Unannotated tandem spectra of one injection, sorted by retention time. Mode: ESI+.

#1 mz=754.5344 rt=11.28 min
strong (>30%): 146.980 184.073
medium (5-30%): 307.078 551.502 571.472 695.460 697.483 711.368 750.514 754.535

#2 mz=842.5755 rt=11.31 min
strong (>30%): 842.575
medium (5-30%): 146.979 273.171 318.170 346.166 347.170 364.167 780.550 782.548 783.563

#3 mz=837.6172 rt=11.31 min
strong (>30%): 346.165 364.175
medium (5-30%): 318.164 319.172 346.206 347.166 365.180 476.296 833.529 834.537

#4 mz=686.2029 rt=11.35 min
strong (>30%): 225.044 225.076 299.061 341.020 355.071 356.071 359.030 360.025 361.026 429.091

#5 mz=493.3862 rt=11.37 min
strong (>30%): 269.137 381.260 493.387
medium (5-30%): 152.017 221.123 253.060 264.270 270.137 299.113 382.267

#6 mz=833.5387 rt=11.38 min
strong (>30%): 346.165 364.174 831.601
medium (5-30%): 295.114 318.171 365.177 588.435 648.457 830.587 833.530

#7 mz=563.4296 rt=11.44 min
strong (>30%): 282.281 310.313 560.513 561.330 563.429
medium (5-30%): 174.852 275.160 299.304 327.337 561.516

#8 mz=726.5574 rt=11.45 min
strong (>30%): 542.498 661.468 666.522
medium (5-30%): 95.082 210.079 340.212 382.225 512.356 667.486 667.549

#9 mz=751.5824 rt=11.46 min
strong (>30%): 320.149
medium (5-30%): 251.091 256.134 274.143 292.154 302.139 321.152 338.159 747.505 748.523

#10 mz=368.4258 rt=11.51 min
strong (>30%): 368.426
medium (5-30%): 87.975 105.066 109.098 131.084 214.013 228.779 233.114 258.241 324.320

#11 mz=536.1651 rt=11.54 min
strong (>30%): 282.280 299.064
medium (5-30%): 79.051 148.014 149.046 262.254 281.051 281.295 415.039 453.767

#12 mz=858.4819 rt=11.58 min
strong (>30%): 119.084 124.086 415.210 427.251 428.258 429.253 573.314
medium (5-30%): 414.215 539.298 793.488

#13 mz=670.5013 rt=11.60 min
strong (>30%): 670.501
medium (5-30%): 233.025 265.178 309.205 433.235 446.251 493.936 558.375 559.381 629.380

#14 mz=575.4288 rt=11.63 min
strong (>30%): 575.431
medium (5-30%): 121.042 199.127 207.169 351.179 351.220 463.307 464.303 553.351 573.508

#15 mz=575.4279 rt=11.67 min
strong (>30%): 463.303 575.429
medium (5-30%): 181.048 351.181 464.305
weak (<5%): 153.053 163.147 189.166 456.888 573.391

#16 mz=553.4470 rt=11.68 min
strong (>30%): 109.062 181.048 550.634
medium (5-30%): 56.949 74.876 153.059 154.055 154.083 223.057 359.215

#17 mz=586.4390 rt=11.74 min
strong (>30%): 418.249 474.315 531.375
medium (5-30%): 139.073 151.146 176.066 283.192 362.182 475.312 530.381

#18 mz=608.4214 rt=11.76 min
strong (>30%): 608.422
medium (5-30%): 236.157 254.289 281.287 282.316 344.045 375.298 391.411 464.523 520.573

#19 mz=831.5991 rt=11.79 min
strong (>30%): 831.602
medium (5-30%): 184.077 185.135 207.887 234.087 247.161 267.090 285.093 422.234 775.532

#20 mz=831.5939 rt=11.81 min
strong (>30%): 831.596
medium (5-30%): 101.070 184.075 239.083 285.098 307.075 325.099 331.242 719.463 738.734

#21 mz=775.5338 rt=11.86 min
strong (>30%): 775.528
medium (5-30%): 108.083 184.074 265.074 267.086 307.078 349.188 355.063 391.201 663.391

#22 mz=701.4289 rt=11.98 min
strong (>30%): 184.074 355.070 645.366 646.366
medium (5-30%): 157.122 223.068 299.061 311.060 356.073 359.023

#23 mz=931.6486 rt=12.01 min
strong (>30%): 87.040 931.640
medium (5-30%): 115.072 204.154 216.922 255.158 261.170 287.013 323.111 929.621

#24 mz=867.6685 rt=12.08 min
strong (>30%): 323.113 362.161 380.168
medium (5-30%): 324.115 379.176 397.187 434.221 436.233 509.314 864.589

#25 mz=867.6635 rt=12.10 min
strong (>30%): 323.112 362.160
medium (5-30%): 305.107 341.123 360.145 363.154 379.173 380.172 397.180 436.229

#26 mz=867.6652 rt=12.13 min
strong (>30%): 323.113 362.158 436.238
medium (5-30%): 360.145 379.175 380.168 397.185 435.235 437.235 509.311

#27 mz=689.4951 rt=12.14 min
strong (>30%): 240.056 689.496
medium (5-30%): 131.034 216.925 226.949 239.049 260.944 301.125 549.407 577.370

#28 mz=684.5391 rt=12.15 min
strong (>30%): 221.045 239.057 295.116
medium (5-30%): 117.090 193.991 195.066 253.098 257.065 425.267 464.980

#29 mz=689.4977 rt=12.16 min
strong (>30%): 577.369 689.496
medium (5-30%): 133.083 137.061 176.065 194.127 223.064 309.281 447.244 578.377

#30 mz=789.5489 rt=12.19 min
strong (>30%): 184.073 789.547
medium (5-30%): 185.072 279.084 353.166 603.534 725.554 785.583 786.587 787.586

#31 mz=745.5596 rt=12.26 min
strong (>30%): 184.074 742.513 745.556
medium (5-30%): 117.088 179.062 486.932 631.497 633.437 634.443 743.542

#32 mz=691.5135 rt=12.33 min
strong (>30%): 691.511
medium (5-30%): 577.373 578.373 579.390 580.391 689.497
weak (<5%): 195.071 222.044 224.064 241.071

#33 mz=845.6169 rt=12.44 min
strong (>30%): 843.629 845.619
medium (5-30%): 83.058 195.004 205.097 251.093 279.086 280.100 782.569 789.541

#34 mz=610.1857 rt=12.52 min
strong (>30%): 285.009 299.064 355.071 356.068 357.073
medium (5-30%): 281.048 283.268 324.287 400.988 538.606

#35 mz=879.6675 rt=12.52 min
strong (>30%): 323.113 374.168 375.166 392.168 448.229 875.586 876.593
medium (5-30%): 200.122 221.109 877.591

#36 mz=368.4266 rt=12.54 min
strong (>30%): 368.424
medium (5-30%): 107.963 159.093 162.998 225.073 308.165 324.329 325.332 355.972 366.003

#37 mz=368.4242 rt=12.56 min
strong (>30%): 368.425
medium (5-30%): 96.921 97.101 99.044 104.008 168.043 185.898 195.967 324.327 350.226

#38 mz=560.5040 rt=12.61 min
strong (>30%): 560.505
medium (5-30%): 158.962 205.780 244.980 255.127 297.010 299.215 337.042 369.307 515.310

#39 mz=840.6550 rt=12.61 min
strong (>30%): 279.086 297.099
medium (5-30%): 117.087 207.102 235.098 280.088 281.088 298.099 336.145 409.218

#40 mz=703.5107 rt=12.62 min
strong (>30%): 184.074 703.516
medium (5-30%): 184.106 193.084 205.107 233.087 325.201 356.223 591.388 639.497

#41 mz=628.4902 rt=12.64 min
strong (>30%): 560.504 561.505
medium (5-30%): 283.247 301.056 302.285 371.227 437.353 518.009 562.512 563.505

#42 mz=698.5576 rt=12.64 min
strong (>30%): 163.073 182.052 209.082 253.072 254.073 327.144 560.497 561.509
medium (5-30%): 207.066 591.379

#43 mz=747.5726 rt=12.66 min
strong (>30%): 184.073 747.574
medium (5-30%): 163.999 165.167 210.082 241.068 251.085 560.494 605.550 745.554

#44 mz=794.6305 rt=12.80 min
strong (>30%): 181.050 258.152 302.137 348.146 349.149 404.205
medium (5-30%): 195.002 330.137 725.553 790.540

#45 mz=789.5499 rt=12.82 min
strong (>30%): 181.049 184.072 348.145 789.543
medium (5-30%): 86.092 124.083 185.079 258.140 279.086 603.542

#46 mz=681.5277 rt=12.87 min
strong (>30%): 209.077 253.070 495.265 496.270 551.330 552.333 607.390 608.395 663.450 664.449

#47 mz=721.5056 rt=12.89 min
strong (>30%): 184.072 542.488 685.429 719.527
medium (5-30%): 95.084 205.985 551.336 718.562 719.487 719.562

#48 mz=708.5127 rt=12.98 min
strong (>30%): 184.072 495.266 551.331 552.330 607.391 608.392 663.452 664.456
medium (5-30%): 496.273 705.507

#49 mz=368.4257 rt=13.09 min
strong (>30%): 324.327 368.426
medium (5-30%): 87.973 107.963 135.007 184.170 187.109 235.137 301.004 324.293

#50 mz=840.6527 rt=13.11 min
strong (>30%): 178.120 279.087 297.097
medium (5-30%): 176.124 216.919 233.079 235.095 298.103 409.222 441.311

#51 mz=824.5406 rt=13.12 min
strong (>30%): 124.084 163.095 164.119 165.112 166.098 756.548
medium (5-30%): 95.067 162.101 297.099 685.430

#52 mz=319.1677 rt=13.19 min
strong (>30%): 319.166
medium (5-30%): 211.100 213.111 236.101 237.113 238.106 239.144 246.098 278.142 311.685

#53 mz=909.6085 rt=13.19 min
strong (>30%): 124.085 247.166
medium (5-30%): 125.093 247.199 248.172 250.163 283.019 286.991 629.553 780.558

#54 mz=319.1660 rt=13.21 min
strong (>30%): 213.111 319.166
medium (5-30%): 109.079 175.091 214.117 236.104 237.114 238.111 261.111 278.144

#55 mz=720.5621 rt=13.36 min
strong (>30%): 184.073
medium (5-30%): 90.976 97.099 185.078 202.107 238.914 309.971 337.268 361.276 720.556

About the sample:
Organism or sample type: Homo sapiens
Acquired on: maXis
Study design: Sputum samples were collected from a single non-cystic fibrosis patient at several time points. The design is a longitudinal series with three injections per time point, plus blanks.
Sample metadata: clinical group: non-cystic fibrosis; time: day -71; material: sputum; method: maXis
Title: Rapid Response non-CF1
Accession: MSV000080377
